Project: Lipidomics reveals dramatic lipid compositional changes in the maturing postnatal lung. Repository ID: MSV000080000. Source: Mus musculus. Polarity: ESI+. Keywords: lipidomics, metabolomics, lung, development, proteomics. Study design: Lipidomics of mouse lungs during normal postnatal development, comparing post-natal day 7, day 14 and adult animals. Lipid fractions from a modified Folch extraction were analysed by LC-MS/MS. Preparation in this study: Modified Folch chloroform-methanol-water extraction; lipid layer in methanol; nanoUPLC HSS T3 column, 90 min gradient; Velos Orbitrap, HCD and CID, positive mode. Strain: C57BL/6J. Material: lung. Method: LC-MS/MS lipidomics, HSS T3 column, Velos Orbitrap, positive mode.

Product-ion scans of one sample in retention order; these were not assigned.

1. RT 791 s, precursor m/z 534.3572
104.1064;38 133.0850;37 184.0722;255 320.1108;57 321.1126;61 375.1693;169 376.1731;815 377.1756;1000 432.2342;282 433.2376;630 489.2996;166

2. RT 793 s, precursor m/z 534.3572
432.2149;76 433.2032;154 488.3395;135 489.2957;1000 516.3218;42 517.3218;207

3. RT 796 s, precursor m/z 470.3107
104.0844;115 105.0699;39 184.0083;176 185.0353;96 186.0609;81 407.2556;74 411.1902;151 450.3787;50 452.3157;1000 453.2488;47

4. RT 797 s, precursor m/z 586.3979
215.0097;43 347.6866;46 395.2345;50 421.7745;48 431.3051;57 454.3559;95 481.2040;42 483.2334;169 487.4166;314 495.0762;80 504.2163;46 523.4377;183 525.3478;47 526.2429;328 527.1248;195 528.2507;93 541.3347;56 542.3068;113 543.0427;90 545.3255;79 550.3403;100 554.4509;63 557.2559;80 567.7742;45 568.7988;281 569.4294;1000 574.4296;59 576.4174;53

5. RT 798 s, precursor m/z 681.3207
194.9606;1000 341.9869;37 428.8895;48 468.2918;47 578.2696;50 579.1852;68 586.8923;31 596.2090;57 599.0911;44 607.2510;59 610.0295;47 621.3817;76 627.6312;32 632.9947;33 637.2935;102 659.1130;57 663.4537;201 664.2818;49 672.6197;55

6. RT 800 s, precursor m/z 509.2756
185.1867;53 195.1413;71 254.0982;58 270.2449;54 280.2158;63 337.2914;53 395.4293;66 405.0645;111 418.8505;53 421.2577;94 424.9060;75 427.0535;59 435.2699;169 447.1801;86 449.2577;622 450.2587;173 451.0384;68 453.2259;1000 454.2738;283 458.7074;57 462.9451;172 464.5527;246 465.3378;142 467.1688;60 480.6570;78 486.8981;52 491.1930;879 492.1700;214

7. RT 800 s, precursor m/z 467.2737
104.1064;385 184.0718;1000 285.2408;36 391.2218;34 450.2947;137

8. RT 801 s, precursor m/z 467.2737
104.0823;111 184.0171;256 450.2435;1000

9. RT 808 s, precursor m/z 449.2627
154.9128;67 192.9311;31 210.9988;51 313.2222;1000 314.2200;36 391.1733;291 431.3003;60

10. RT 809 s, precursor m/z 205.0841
121.0425;109 131.0576;73 135.0962;54 140.9707;53 143.0573;45 144.9354;1000 148.0911;80 149.0165;76 159.1233;99 163.0636;137 163.9338;52 187.0681;238 188.1190;36

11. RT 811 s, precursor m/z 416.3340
84.9839;59 103.1062;32 144.9263;441 219.2321;123 237.1444;344 241.1240;61 255.1445;199 269.1893;66 283.1664;58 339.2025;670 353.1458;50 357.2312;1000 358.3326;89 371.2468;60 398.2812;158 399.2932;34

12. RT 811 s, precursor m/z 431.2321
98.9836;1000 146.9806;222 208.9515;342 210.9484;137 285.2405;161 319.1073;132 320.9160;58 343.0143;40 361.0241;98 373.1869;46 375.1691;345 388.2125;123 415.2343;182 416.2385;859

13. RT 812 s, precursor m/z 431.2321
318.8226;93 320.7741;180 343.0157;34 375.1215;1000 388.1810;74 413.1149;34 415.3253;36 416.1906;194

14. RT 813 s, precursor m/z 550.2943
221.0090;299 295.0908;202 321.9434;180 365.3600;65 369.1295;352 391.3838;39 434.2774;66 443.1376;227 447.2539;67 460.2506;41 469.0197;51 476.1666;49 477.2693;118 490.3032;894 491.2315;408 492.1937;98 494.2211;59 505.3094;54 506.1024;76 507.0909;112 512.2717;58 514.4576;50 517.1069;45 518.2965;48 520.1252;37 528.7198;37 532.2087;629 533.1226;1000

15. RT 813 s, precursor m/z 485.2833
95.0109;146 104.1064;545 124.8802;128 184.0720;1000 257.8721;130 269.8878;143 311.3159;132 448.9403;137 464.1161;141

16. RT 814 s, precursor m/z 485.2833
105.0861;80 122.0902;63 184.1677;95 312.3041;60 343.1866;159 354.2744;65 387.2452;91 397.2218;116 403.1487;65 406.2397;73 422.2708;95 425.0869;401 426.0409;164 426.9884;80 429.1284;116 434.4230;115 439.2641;144 440.3077;386 440.9417;71 442.3031;88 450.3860;84 463.5686;155 467.3031;1000 468.4626;595 472.9543;123 476.2048;158 476.9853;183 485.2845;673

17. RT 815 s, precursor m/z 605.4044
247.2881;41 265.2535;96 267.3284;68 485.2392;32 503.1571;253 513.1417;34 531.2690;73 532.3090;127 544.3952;42 545.2339;113 546.3416;247 547.3149;1000 553.5443;47 559.4457;31 560.4293;207 561.2444;37 574.2535;42 576.3705;30 587.4244;72 588.5195;72

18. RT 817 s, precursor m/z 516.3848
277.2947;35 359.1794;248 457.2041;955 458.1961;217 460.3268;35 471.3096;1000 472.3183;97 498.2973;44

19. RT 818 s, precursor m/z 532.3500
431.1992;239 487.2683;1000 487.9907;42 515.3657;219

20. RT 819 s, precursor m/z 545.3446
187.1845;56 284.3326;123 306.9641;113 386.2882;84 399.4345;100 404.4571;178 412.3645;70 421.3744;57 425.2307;58 453.1782;173 457.2216;59 470.2077;70 471.2652;472 472.1779;102 482.0289;76 484.3446;69 485.3106;56 487.3325;69 489.4512;121 490.2498;147 493.8882;301 501.0996;208 513.2598;90 515.2621;64 522.7758;184 526.5220;160 527.4028;1000 528.4537;196

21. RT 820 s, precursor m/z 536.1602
149.0437;570 167.0542;201 184.0720;47 221.0827;104 223.0619;75 225.0409;74 239.0928;59 281.0490;562 299.0594;1000 341.0155;61 344.9739;347 359.0254;143 415.0337;153

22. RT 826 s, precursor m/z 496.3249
104.1064;83 184.0720;1000 185.0755;256 186.0762;197

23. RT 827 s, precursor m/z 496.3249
184.0164;971 184.9897;287 185.9705;205 451.4742;31 476.3702;43 478.2955;1000 479.2552;68

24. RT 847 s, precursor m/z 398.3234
85.0723;88 199.0042;64 219.1140;83 227.0454;43 237.1440;203 241.1474;82 255.0794;132 269.0082;98 283.1074;87 297.1461;38 299.1377;286 339.1913;1000 340.2097;94 380.2668;46 381.2594;42

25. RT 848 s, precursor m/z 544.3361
184.0022;1000 284.2705;243 526.2992;835 527.3251;64

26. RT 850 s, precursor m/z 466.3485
123.0279;154 145.0760;352 161.0295;112 163.1301;135 165.1429;198 193.1183;130 217.1417;167 234.7546;191 245.2278;483 283.1516;144 287.3151;204 324.1547;128 341.2922;120 351.0790;111 388.3582;146 389.3876;212 403.2581;455 406.3463;272 407.2969;723 408.3638;322 421.3430;1000 422.2390;293 424.3588;205 434.2231;131 444.2562;553 447.1189;223 448.2851;786 449.1462;824

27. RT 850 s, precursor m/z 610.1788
149.0439;152 167.0547;69 184.0720;31 221.0827;250 239.0931;177 281.0491;119 285.0076;382 299.0594;274 344.9735;72 355.0674;1000 400.9818;101 415.0331;110 418.9913;96

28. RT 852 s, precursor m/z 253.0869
138.1289;254 140.0873;36 168.9589;61 178.1667;165 179.2243;61 193.1369;61 194.1663;32 195.0920;116 196.2328;427 197.2285;41 207.1454;46 211.1440;252 217.2371;79 221.1654;33 235.2054;1000 236.1531;382

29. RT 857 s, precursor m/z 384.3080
103.1164;235 132.9486;34 165.0518;42 175.0615;416 184.1206;301 225.1407;33 227.0799;942 240.1380;47 248.1631;55 254.2060;86 265.2832;31 271.1678;570 272.2151;822 274.0383;32 302.7980;76 311.2774;34 313.3712;160 324.2977;161 325.1558;165 328.2390;32 337.2614;185 338.2701;34 339.2160;595 340.0390;71 349.2281;50 366.2675;637 367.3490;1000 368.3604;74

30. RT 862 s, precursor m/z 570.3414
184.0720;1000 185.0756;340 186.0763;190

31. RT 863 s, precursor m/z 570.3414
183.9951;557 185.0028;263 186.0148;147 550.3614;30 552.3597;1000 553.3952;54

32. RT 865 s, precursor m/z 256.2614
124.1054;44 125.9593;87 128.1486;66 134.0277;65 137.1157;35 141.1093;74 152.0541;58 153.1021;79 168.1096;30 170.1624;88 179.1707;47 185.2399;32 186.0736;53 187.0532;35 194.0354;46 197.1247;198 198.0525;56 210.1084;142 211.2123;131 212.1971;51 220.1609;164 238.1599;1000 239.1276;237

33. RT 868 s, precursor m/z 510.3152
183.9540;1000 184.8659;39 297.0411;41 465.3193;123 492.2763;201 493.3081;63

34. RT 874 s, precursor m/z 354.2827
103.0796;1000 163.0842;32 175.0454;712 255.1179;33 266.9374;88 294.2591;36 336.1470;106 337.1705;344

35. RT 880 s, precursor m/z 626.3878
184.1137;112 221.0615;128 295.1581;208 295.9944;139 297.1512;241 317.1162;82 371.1584;480 410.2725;107 445.2099;163 475.4979;90 519.0268;74 522.4274;79 523.2834;82 551.3845;162 553.1072;115 566.3773;123 567.2075;399 568.3987;1000 574.8137;133 581.5643;100 583.2136;125 588.7921;176 590.2161;138 591.4958;182 597.1744;186 604.2642;133 608.3842;531 609.1417;881

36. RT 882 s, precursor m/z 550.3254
181.0324;33 221.0304;72 295.0526;35 369.0575;69 443.1683;47 491.2586;1000 492.2109;284 505.3161;39 532.9470;217

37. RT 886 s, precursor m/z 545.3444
104.1064;35 184.0719;1000 185.0755;340 186.0762;211

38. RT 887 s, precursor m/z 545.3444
184.0204;793 185.0169;293 186.0643;125 399.2652;43 405.3284;71 527.3713;130 528.3202;1000 529.3942;491

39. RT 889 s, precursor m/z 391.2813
71.0780;135 113.1203;414 148.9265;943 166.9806;135 260.9721;238 279.0583;1000 280.2251;36 331.0483;36 335.0658;32 373.2115;124

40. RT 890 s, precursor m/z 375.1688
263.0448;499 319.1069;1000 375.1692;514

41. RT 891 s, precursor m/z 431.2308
98.9836;589 208.9514;101 210.9482;59 263.0452;94 319.1068;576 361.0238;47 373.1883;50 375.1691;1000 388.2117;76 415.2321;45 416.2381;646

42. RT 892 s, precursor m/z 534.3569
432.1842;78 433.1909;177 475.2321;54 488.2849;146 489.2403;1000

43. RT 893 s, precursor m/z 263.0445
109.1109;61 123.1102;36 125.0993;34 137.1553;112 149.1913;82 151.1801;41 161.0775;64 167.0867;40 189.1297;93 191.1088;77 203.0539;122 205.0837;113 206.2098;32 208.0559;38 209.1889;41 220.0779;56 220.9754;49 227.1153;75 244.2803;49 245.1559;1000 246.2532;80

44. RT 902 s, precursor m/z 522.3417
104.1065;33 184.0721;1000 185.0755;369 186.0763;263

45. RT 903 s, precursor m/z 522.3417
184.0302;776 185.0266;337 185.9962;230 502.3622;42 504.3184;1000 504.9324;54

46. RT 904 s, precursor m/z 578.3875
184.0110;512 185.0132;54 356.2148;58 395.4347;102 405.3572;69 414.1563;59 426.1034;112 440.7211;95 457.3292;101 477.3271;50 480.3066;142 502.4630;51 518.1113;197 519.1145;222 520.3896;1000 521.1799;52 523.1341;50 526.3739;65 529.4508;94 533.1806;123 542.3144;114 546.2379;66 547.5968;93 548.8279;360 557.2385;81 560.2950;922 561.3109;126 569.6607;55

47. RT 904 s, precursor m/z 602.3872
483.2761;32 486.3568;41 528.3262;45 542.2886;1000 543.2753;118 544.3430;198 566.3593;32 584.3242;147 585.4782;40

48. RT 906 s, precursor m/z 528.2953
385.2444;211 386.2387;196 387.2101;1000 387.8425;47 510.2451;138

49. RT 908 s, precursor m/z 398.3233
85.0311;110 157.0587;38 219.1764;122 227.1251;52 237.2499;200 241.0913;70 255.1187;142 269.1237;165 283.1531;82 297.1870;43 339.1912;1000 340.2086;93

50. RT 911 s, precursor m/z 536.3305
184.0267;986 184.8444;31 281.0204;291 500.4196;34 503.0721;535 503.9695;36 518.4477;1000 519.1532;995 520.1787;81

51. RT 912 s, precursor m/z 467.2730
104.1379;49 184.0657;729 313.3812;119 369.3200;37 407.2476;42 408.2336;44 409.3616;49 411.2699;36 422.4045;84 449.3411;1000 450.2913;776
